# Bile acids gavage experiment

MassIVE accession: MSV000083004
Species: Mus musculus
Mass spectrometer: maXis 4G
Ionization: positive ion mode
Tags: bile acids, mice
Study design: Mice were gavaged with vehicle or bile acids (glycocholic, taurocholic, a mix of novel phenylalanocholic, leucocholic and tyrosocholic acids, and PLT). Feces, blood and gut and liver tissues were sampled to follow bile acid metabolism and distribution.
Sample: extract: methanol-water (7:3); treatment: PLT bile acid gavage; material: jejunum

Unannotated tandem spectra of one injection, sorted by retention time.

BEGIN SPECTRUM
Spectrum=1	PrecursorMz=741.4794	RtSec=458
#m/z,Intensity
413.220,100.0
367.213,97.5
311.188,93.8
329.197,66.9
312.189,22.3
385.224,18.2
414.225,16.5
368.215,16.0
330.202,16.0
293.176,14.2
415.222,7.6
603.443,6.4
334.208,5.5
386.241,4.8
347.199,4.7
506.360,4.6
386.219,4.1
END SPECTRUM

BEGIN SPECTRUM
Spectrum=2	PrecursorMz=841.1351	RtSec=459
#m/z,Intensity
348.240,100.0
512.373,60.0
512.871,45.9
348.742,37.3
513.143,20.9
244.129,16.6
513.380,9.3
513.888,8.8
368.757,7.4
512.277,7.0
458.228,6.9
517.208,6.5
544.283,6.0
511.261,5.9
178.106,5.8
507.081,5.8
169.084,5.7
511.309,5.5
174.107,5.3
230.132,5.3
349.244,5.3
839.480,5.3
END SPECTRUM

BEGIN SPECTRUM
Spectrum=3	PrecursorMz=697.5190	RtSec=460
#m/z,Intensity
697.521,100.0
297.136,7.4
184.073,5.9
401.267,5.7
295.120,5.6
369.246,5.3
293.137,4.9
247.061,4.7
367.151,4.7
346.273,4.3
351.248,4.3
305.217,4.1
209.081,4.1
395.351,3.9
357.187,3.9
145.085,3.8
169.086,3.8
367.265,3.6
249.129,3.6
139.036,3.5
390.223,3.4
133.090,3.3
END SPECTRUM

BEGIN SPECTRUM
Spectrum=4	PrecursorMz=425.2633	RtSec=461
#m/z,Intensity
85.034,100.0
425.265,22.5
113.006,11.2
144.106,11.2
121.106,10.9
95.090,8.6
169.027,7.9
123.083,7.0
228.980,6.8
343.190,6.3
205.195,6.0
123.119,5.7
313.276,5.0
184.072,4.9
283.051,4.9
135.115,4.8
145.106,4.7
83.089,4.7
157.024,4.7
149.136,4.6
149.017,4.6
98.076,4.3
END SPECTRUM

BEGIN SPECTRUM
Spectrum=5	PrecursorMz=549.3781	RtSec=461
#m/z,Intensity
461.264,100.0
207.999,65.3
341.304,39.5
462.265,34.6
221.119,28.5
443.250,21.9
487.274,20.5
104.111,19.8
385.742,15.0
546.338,14.8
184.074,14.7
189.994,12.0
488.278,11.3
367.199,10.6
146.984,9.8
176.989,9.5
220.135,9.0
463.268,9.0
342.306,8.7
547.370,8.3
225.073,7.2
381.291,7.2
END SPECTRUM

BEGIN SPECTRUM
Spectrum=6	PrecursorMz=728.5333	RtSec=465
#m/z,Intensity
377.263,100.0
374.256,40.5
374.757,18.7
378.267,15.7
375.258,5.5
END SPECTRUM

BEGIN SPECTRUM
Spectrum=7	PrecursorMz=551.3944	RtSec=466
#m/z,Intensity
374.255,100.0
374.757,47.4
243.142,32.7
337.202,29.1
197.120,18.8
206.124,15.1
375.256,14.3
263.235,10.7
393.229,9.5
338.206,8.3
149.014,7.5
167.024,6.0
319.195,5.8
264.238,5.4
337.272,5.3
355.215,4.3
END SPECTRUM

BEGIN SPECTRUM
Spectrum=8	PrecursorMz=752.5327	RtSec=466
#m/z,Intensity
401.265,100.0
398.256,46.4
398.757,29.3
377.262,23.9
402.268,16.4
399.259,9.2
337.273,8.7
397.236,7.7
374.255,7.1
135.012,5.8
263.238,5.7
378.268,4.6
417.258,4.3
END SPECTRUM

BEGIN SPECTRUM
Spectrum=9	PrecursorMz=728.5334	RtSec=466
#m/z,Intensity
377.265,100.0
374.257,41.4
374.759,19.2
378.268,15.4
375.260,5.2
END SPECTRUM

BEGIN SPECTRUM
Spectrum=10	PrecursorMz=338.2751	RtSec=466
#m/z,Intensity
95.091,100.0
105.075,57.4
93.074,44.3
81.075,43.9
109.105,42.0
91.060,39.1
133.105,32.9
107.090,31.4
79.060,28.4
119.090,25.0
96.095,19.4
135.120,16.7
110.112,10.2
123.121,10.2
97.069,9.4
92.063,7.8
147.118,7.8
121.105,7.7
83.092,5.7
77.043,5.6
189.163,5.1
111.086,4.1
END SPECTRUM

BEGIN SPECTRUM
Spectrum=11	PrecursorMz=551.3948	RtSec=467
#m/z,Intensity
374.257,100.0
374.758,57.8
243.142,37.8
337.203,37.3
197.121,22.2
375.260,17.0
393.225,13.9
263.236,11.5
149.014,10.7
338.206,10.4
206.127,9.1
319.196,8.2
223.052,7.0
375.758,6.2
167.025,5.6
END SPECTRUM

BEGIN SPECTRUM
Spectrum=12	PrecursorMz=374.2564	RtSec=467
#m/z,Intensity
337.204,100.0
263.236,89.2
95.090,67.7
109.105,66.6
245.226,58.7
337.273,50.0
149.015,43.6
123.120,42.7
167.025,34.6
121.104,30.2
133.104,29.8
131.005,28.8
135.120,27.2
147.120,26.1
149.134,25.3
161.137,25.1
175.149,24.5
264.240,24.1
319.193,22.5
81.075,20.3
163.150,20.1
338.208,19.6
END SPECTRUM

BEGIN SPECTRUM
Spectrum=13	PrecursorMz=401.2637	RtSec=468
#m/z,Intensity
401.262,100.0
145.104,28.8
93.076,20.9
121.103,17.9
173.133,16.0
91.058,15.7
143.087,15.4
105.074,15.0
141.069,14.4
185.132,13.4
183.122,13.3
131.089,11.4
149.014,10.7
159.115,10.6
147.116,10.4
95.089,10.3
107.092,10.0
85.037,9.7
197.135,9.4
133.106,9.0
171.115,8.7
227.180,8.5
END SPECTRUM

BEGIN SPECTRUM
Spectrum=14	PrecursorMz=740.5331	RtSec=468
#m/z,Intensity
386.256,100.0
386.759,73.8
374.257,30.8
387.263,18.6
374.759,14.6
563.899,6.2
361.174,5.3
375.257,5.2
409.200,4.3
388.256,4.1
END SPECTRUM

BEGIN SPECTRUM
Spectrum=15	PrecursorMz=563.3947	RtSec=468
#m/z,Intensity
386.258,100.0
209.119,49.4
386.761,35.1
337.202,30.0
343.194,24.5
263.237,21.1
387.263,20.6
411.205,15.3
361.196,13.2
417.224,12.2
245.226,12.0
374.757,11.4
230.138,10.3
561.321,10.3
243.141,10.2
394.228,9.9
393.231,9.6
409.201,9.3
413.189,9.1
387.759,8.7
135.120,8.1
341.193,8.1
END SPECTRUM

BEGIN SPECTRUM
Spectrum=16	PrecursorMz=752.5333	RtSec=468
#m/z,Intensity
401.264,100.0
377.264,22.5
402.268,14.9
386.256,7.2
398.257,5.4
END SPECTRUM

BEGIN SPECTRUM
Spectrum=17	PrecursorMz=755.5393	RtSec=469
#m/z,Intensity
401.263,100.0
402.267,24.2
377.264,23.9
378.268,5.8
END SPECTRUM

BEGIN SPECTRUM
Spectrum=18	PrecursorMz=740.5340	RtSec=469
#m/z,Intensity
386.256,100.0
386.758,44.5
374.257,41.4
374.758,22.7
387.259,14.0
263.236,8.9
245.226,7.3
411.204,6.7
563.398,6.5
383.245,6.3
409.197,5.8
387.761,5.3
563.896,4.9
337.273,4.9
375.260,4.5
413.197,4.3
END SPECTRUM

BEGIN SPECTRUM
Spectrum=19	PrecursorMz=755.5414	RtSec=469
#m/z,Intensity
401.264,100.0
377.264,29.9
402.268,26.4
378.269,6.9
END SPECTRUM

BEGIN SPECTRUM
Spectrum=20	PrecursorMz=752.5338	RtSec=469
#m/z,Intensity
401.264,100.0
377.265,29.1
402.268,14.9
733.508,4.7
378.266,4.6
END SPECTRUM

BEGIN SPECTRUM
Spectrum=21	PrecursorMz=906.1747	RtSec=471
#m/z,Intensity
374.257,100.0
551.395,93.1
551.897,67.8
374.758,44.0
552.398,24.3
375.259,12.7
552.901,6.8
END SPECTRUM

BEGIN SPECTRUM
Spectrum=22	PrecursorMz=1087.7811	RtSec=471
#m/z,Intensity
733.505,100.0
734.509,47.7
263.237,22.0
735.511,16.9
245.227,8.6
337.272,6.1
261.220,5.7
END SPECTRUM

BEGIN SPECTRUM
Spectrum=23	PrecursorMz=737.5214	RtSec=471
#m/z,Intensity
378.267,100.0
379.271,80.8
377.266,52.6
380.273,25.0
263.236,20.2
409.201,16.4
734.507,14.5
411.202,9.8
184.074,9.2
735.515,8.1
245.227,7.5
264.239,5.9
337.275,5.7
733.503,5.5
410.206,5.4
335.168,4.9
END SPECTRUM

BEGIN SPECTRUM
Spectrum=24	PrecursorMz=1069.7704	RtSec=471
#m/z,Intensity
337.273,100.0
733.504,61.3
1069.778,55.9
734.502,50.7
263.238,50.1
789.527,30.3
397.238,29.1
453.266,26.9
807.543,26.0
471.272,20.2
527.301,19.8
245.226,17.3
808.544,16.6
338.275,16.1
545.316,15.8
261.221,11.5
599.494,11.0
135.120,10.5
177.166,9.9
790.513,9.5
123.121,9.4
189.167,9.3
END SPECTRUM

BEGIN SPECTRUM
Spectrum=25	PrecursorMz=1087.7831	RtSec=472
#m/z,Intensity
733.506,100.0
734.508,49.0
263.237,31.7
735.504,17.0
245.226,16.5
337.271,12.7
261.223,11.5
397.235,10.6
415.252,7.8
246.231,6.3
471.281,5.8
377.263,5.7
264.240,4.9
453.267,4.5
END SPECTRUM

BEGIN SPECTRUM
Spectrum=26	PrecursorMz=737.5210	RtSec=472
#m/z,Intensity
378.267,100.0
379.269,84.9
377.264,56.2
263.236,32.2
380.274,29.1
409.201,19.9
411.202,15.3
734.503,9.2
337.273,9.2
245.225,9.2
184.075,9.1
383.241,7.6
386.257,7.3
335.167,7.0
264.239,6.5
735.507,6.0
410.207,5.3
338.272,4.2
END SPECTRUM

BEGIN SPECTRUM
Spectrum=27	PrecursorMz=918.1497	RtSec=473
#m/z,Intensity
263.237,100.0
383.243,71.0
411.204,61.7
383.746,54.2
386.253,42.8
384.244,39.9
337.272,39.8
409.203,39.7
563.389,38.5
413.193,31.1
560.380,30.4
561.374,30.1
386.755,29.0
245.230,28.1
355.281,27.6
563.887,27.5
264.235,24.2
410.204,21.3
412.208,17.9
415.197,17.6
414.201,15.8
374.258,14.0
END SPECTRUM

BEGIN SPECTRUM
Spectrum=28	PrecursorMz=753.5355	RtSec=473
#m/z,Intensity
401.264,100.0
377.263,36.1
402.268,20.7
733.506,18.3
734.510,17.2
263.236,15.0
397.238,8.8
337.274,8.4
378.268,6.3
415.246,5.2
471.275,4.8
374.253,4.3
END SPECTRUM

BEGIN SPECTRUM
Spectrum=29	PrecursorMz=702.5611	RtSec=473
#m/z,Intensity
348.285,100.0
377.264,46.0
349.289,20.1
347.196,14.6
378.268,8.0
END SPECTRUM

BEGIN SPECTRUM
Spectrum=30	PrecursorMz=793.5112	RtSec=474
#m/z,Intensity
393.227,100.0
337.204,90.4
183.044,47.9
439.235,36.7
313.273,29.1
394.231,26.3
319.190,16.0
338.207,14.4
184.074,11.7
421.267,11.7
355.217,11.6
377.262,10.5
440.238,9.3
437.227,8.4
201.049,6.6
314.280,5.5
791.517,4.9
442.292,4.9
395.232,4.7
184.047,4.6
337.270,4.1
END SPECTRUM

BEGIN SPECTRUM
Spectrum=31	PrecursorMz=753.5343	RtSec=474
#m/z,Intensity
401.264,100.0
377.265,37.6
402.267,18.3
733.503,9.4
734.507,7.1
263.235,5.7
337.274,5.0
397.240,4.7
END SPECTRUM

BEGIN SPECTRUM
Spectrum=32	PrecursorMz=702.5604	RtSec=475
#m/z,Intensity
348.287,100.0
377.265,54.5
349.289,16.4
378.268,12.5
347.194,9.2
184.075,8.2
346.274,4.6
END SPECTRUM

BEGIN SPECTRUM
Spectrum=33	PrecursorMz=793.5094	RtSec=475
#m/z,Intensity
337.204,100.0
393.231,99.4
439.231,43.5
183.043,30.7
394.234,24.4
184.075,22.6
313.274,22.1
355.213,19.8
319.195,18.4
338.207,17.8
216.063,14.3
437.192,8.5
440.240,8.1
605.579,7.3
377.262,6.7
175.152,5.1
395.236,4.7
605.558,4.7
155.016,4.3
169.030,4.3
441.229,4.3
END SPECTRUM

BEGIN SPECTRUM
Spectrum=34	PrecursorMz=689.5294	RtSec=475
#m/z,Intensity
377.264,100.0
378.267,23.1
335.253,21.9
336.255,5.5
END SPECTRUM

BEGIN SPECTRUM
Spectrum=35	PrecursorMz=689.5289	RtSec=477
#m/z,Intensity
377.263,100.0
335.255,24.7
378.270,23.9
END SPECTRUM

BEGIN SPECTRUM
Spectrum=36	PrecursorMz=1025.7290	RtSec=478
#m/z,Intensity
671.454,100.0
672.459,54.1
335.187,51.6
393.233,27.0
317.173,17.7
336.196,13.8
318.179,10.0
337.205,8.6
394.227,6.4
355.218,5.7
END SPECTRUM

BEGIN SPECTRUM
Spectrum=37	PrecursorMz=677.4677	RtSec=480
#m/z,Intensity
323.195,100.0
324.198,14.4
335.253,11.9
365.263,8.8
323.149,7.9
336.257,6.5
377.264,6.4
184.078,5.4
END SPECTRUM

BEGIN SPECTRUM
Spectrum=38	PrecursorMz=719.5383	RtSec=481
#m/z,Intensity
377.265,100.0
365.265,26.4
378.268,22.1
366.269,6.2
184.075,4.8
END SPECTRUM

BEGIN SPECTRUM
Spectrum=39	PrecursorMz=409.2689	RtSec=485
#m/z,Intensity
113.003,100.0
169.027,27.7
133.041,13.7
149.011,8.1
169.054,7.4
159.031,6.2
249.115,6.2
275.071,5.8
146.117,5.7
228.997,5.5
END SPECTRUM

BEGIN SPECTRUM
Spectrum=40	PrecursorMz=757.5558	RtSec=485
#m/z,Intensity
403.281,100.0
184.075,47.2
377.263,45.1
404.282,24.5
378.270,10.9
END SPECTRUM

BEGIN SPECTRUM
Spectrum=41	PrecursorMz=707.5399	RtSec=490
#m/z,Intensity
377.264,100.0
378.267,25.1
353.264,12.0
373.210,4.7
374.213,4.4
END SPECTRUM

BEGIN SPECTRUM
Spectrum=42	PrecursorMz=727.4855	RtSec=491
#m/z,Intensity
373.209,100.0
394.293,43.7
374.212,43.1
377.264,35.7
395.297,14.6
184.074,12.8
401.268,8.0
367.190,7.0
368.193,5.4
375.213,5.1
478.327,4.7
395.184,4.1
END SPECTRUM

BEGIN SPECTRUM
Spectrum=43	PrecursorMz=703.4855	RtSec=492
#m/z,Intensity
373.209,100.0
377.263,45.5
374.212,22.5
184.074,7.9
135.014,5.7
353.265,5.1
END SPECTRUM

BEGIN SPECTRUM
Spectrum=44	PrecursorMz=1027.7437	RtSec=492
#m/z,Intensity
367.192,100.0
368.192,21.4
697.471,18.7
698.475,5.1
385.205,4.6
END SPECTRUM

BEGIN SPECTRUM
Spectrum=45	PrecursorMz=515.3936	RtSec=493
#m/z,Intensity
350.255,100.0
387.239,61.3
231.144,48.8
350.760,42.8
331.210,36.4
313.273,29.6
332.220,28.2
405.255,26.5
351.255,24.9
223.048,22.8
388.239,17.9
369.222,13.6
313.204,11.3
461.282,11.2
341.310,11.1
112.035,10.1
370.774,8.9
191.027,8.8
350.213,8.6
167.023,7.6
351.763,7.5
342.309,6.9
END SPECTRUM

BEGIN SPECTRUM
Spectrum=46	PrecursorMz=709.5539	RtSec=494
#m/z,Intensity
353.264,100.0
379.279,77.9
377.264,25.4
354.267,21.0
380.283,17.3
378.267,6.2
END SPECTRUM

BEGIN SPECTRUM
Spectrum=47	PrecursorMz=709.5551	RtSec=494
#m/z,Intensity
353.264,100.0
379.279,78.5
354.267,21.0
380.282,19.1
377.263,9.4
END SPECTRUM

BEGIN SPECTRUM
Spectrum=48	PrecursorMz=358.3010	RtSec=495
#m/z,Intensity
93.074,100.0
135.120,95.7
121.105,86.1
95.090,77.0
109.104,66.3
107.089,57.1
149.133,40.7
81.075,34.2
247.238,32.3
265.251,30.9
97.070,23.6
339.286,20.2
79.061,19.2
248.245,19.1
111.086,18.1
97.106,17.6
123.121,16.2
91.060,15.8
111.119,15.3
165.166,13.8
96.093,13.5
139.117,11.9
END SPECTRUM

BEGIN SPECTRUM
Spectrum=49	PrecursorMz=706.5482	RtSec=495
#m/z,Intensity
353.264,100.0
379.279,90.0
354.267,10.9
380.282,9.4
377.263,5.9
END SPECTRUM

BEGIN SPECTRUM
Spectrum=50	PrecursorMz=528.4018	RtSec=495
#m/z,Intensity
341.302,100.0
342.307,42.0
155.013,30.2
106.055,21.7
173.022,11.9
421.276,8.6
328.208,7.7
422.271,7.4
112.036,6.0
195.002,6.0
130.040,5.5
209.088,5.5
166.999,5.4
107.059,5.0
166.063,5.0
411.271,5.0
363.278,4.9
197.085,4.6
313.274,4.6
358.202,4.6
244.152,4.5
337.271,4.4
END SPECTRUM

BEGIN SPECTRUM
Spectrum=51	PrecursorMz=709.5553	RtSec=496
#m/z,Intensity
353.263,100.0
379.279,77.9
354.267,20.6
380.282,19.6
END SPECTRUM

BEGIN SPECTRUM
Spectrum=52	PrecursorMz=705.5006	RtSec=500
#m/z,Intensity
379.279,100.0
349.210,58.5
353.265,34.3
184.076,14.1
350.212,9.2
END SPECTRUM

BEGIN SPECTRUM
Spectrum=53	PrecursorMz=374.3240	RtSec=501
#m/z,Intensity
121.105,100.0
135.120,87.2
95.090,70.0
109.106,65.2
107.089,61.6
247.241,46.6
93.074,44.5
149.134,42.8
265.252,37.5
81.076,31.4
97.106,23.7
339.286,23.3
123.120,21.9
97.068,20.1
339.217,17.2
79.060,15.9
96.095,14.8
122.107,13.7
136.122,13.6
163.151,13.4
151.151,12.3
266.254,12.1
END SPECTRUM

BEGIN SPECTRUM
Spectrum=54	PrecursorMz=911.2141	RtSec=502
#m/z,Intensity
554.418,100.0
376.272,95.4
554.918,73.3
376.774,40.6
555.420,35.9
377.277,11.4
555.922,8.7
556.413,4.1
END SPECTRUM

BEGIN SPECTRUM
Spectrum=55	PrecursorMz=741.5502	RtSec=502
#m/z,Intensity
380.284,100.0
381.287,82.2
379.282,64.8
382.290,23.3
265.251,5.6
738.546,5.0
END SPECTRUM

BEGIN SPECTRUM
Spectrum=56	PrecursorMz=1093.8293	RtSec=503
#m/z,Intensity
737.537,100.0
738.540,47.5
265.249,22.5
739.547,14.2
339.288,12.7
399.255,12.3
473.293,9.0
455.287,6.3
400.266,5.5
737.446,5.1
247.245,5.1
266.252,4.9
417.261,4.4
340.292,4.1
END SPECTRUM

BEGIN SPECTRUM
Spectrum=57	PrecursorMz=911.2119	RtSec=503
#m/z,Intensity
554.417,100.0
376.272,97.4
554.922,68.8
376.773,46.1
555.422,24.3
377.273,13.4
555.921,7.9
377.779,4.2
END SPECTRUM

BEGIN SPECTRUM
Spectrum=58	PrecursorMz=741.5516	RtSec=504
#m/z,Intensity
381.287,100.0
380.285,98.9
379.279,63.5
382.288,27.3
385.260,5.3
413.216,5.2
END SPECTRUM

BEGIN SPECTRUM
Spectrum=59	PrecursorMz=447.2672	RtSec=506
#m/z,Intensity
136.079,100.0
165.056,62.6
182.082,45.1
123.046,20.4
147.044,13.4
155.010,11.3
137.081,8.9
119.051,8.3
379.287,6.9
183.042,6.0
447.265,5.9
177.089,5.8
188.080,5.0
445.319,5.0
155.101,4.8
167.101,4.8
166.058,4.8
445.257,4.7
169.035,4.6
86.105,4.5
END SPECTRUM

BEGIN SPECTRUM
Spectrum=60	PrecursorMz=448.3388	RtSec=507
#m/z,Intensity
136.078,100.0
165.057,54.5
182.083,27.7
119.052,25.7
123.047,17.3
147.046,15.9
91.060,12.0
137.082,8.5
166.058,5.3
113.008,5.0
END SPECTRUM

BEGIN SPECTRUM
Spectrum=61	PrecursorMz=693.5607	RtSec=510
#m/z,Intensity
337.269,100.0
379.280,81.9
338.273,29.7
380.281,19.1
184.073,14.7
339.138,12.0
325.207,10.5
337.159,9.0
411.222,6.9
123.044,6.8
337.092,6.5
339.215,6.2
137.061,6.1
691.486,6.0
381.279,5.4
334.237,5.3
333.246,5.0
377.220,5.0
376.279,4.9
210.085,4.8
335.255,4.7
283.283,4.6
END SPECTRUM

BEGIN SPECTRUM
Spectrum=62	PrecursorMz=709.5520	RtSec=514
#m/z,Intensity
379.281,100.0
351.228,84.1
353.264,30.3
352.228,27.4
380.283,19.2
353.154,11.6
381.288,6.8
351.185,5.1
136.123,4.4
377.255,4.4
END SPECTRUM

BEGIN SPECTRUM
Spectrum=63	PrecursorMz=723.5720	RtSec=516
#m/z,Intensity
379.280,100.0
367.280,57.8
184.075,46.8
368.284,22.2
377.263,19.0
380.280,16.2
133.090,10.3
367.170,8.2
375.216,7.3
363.263,7.1
351.224,6.8
365.194,5.9
177.110,5.9
365.122,5.8
231.030,5.6
377.207,5.5
191.065,5.4
277.214,5.4
309.137,5.2
601.424,5.0
335.184,4.7
428.242,4.7
END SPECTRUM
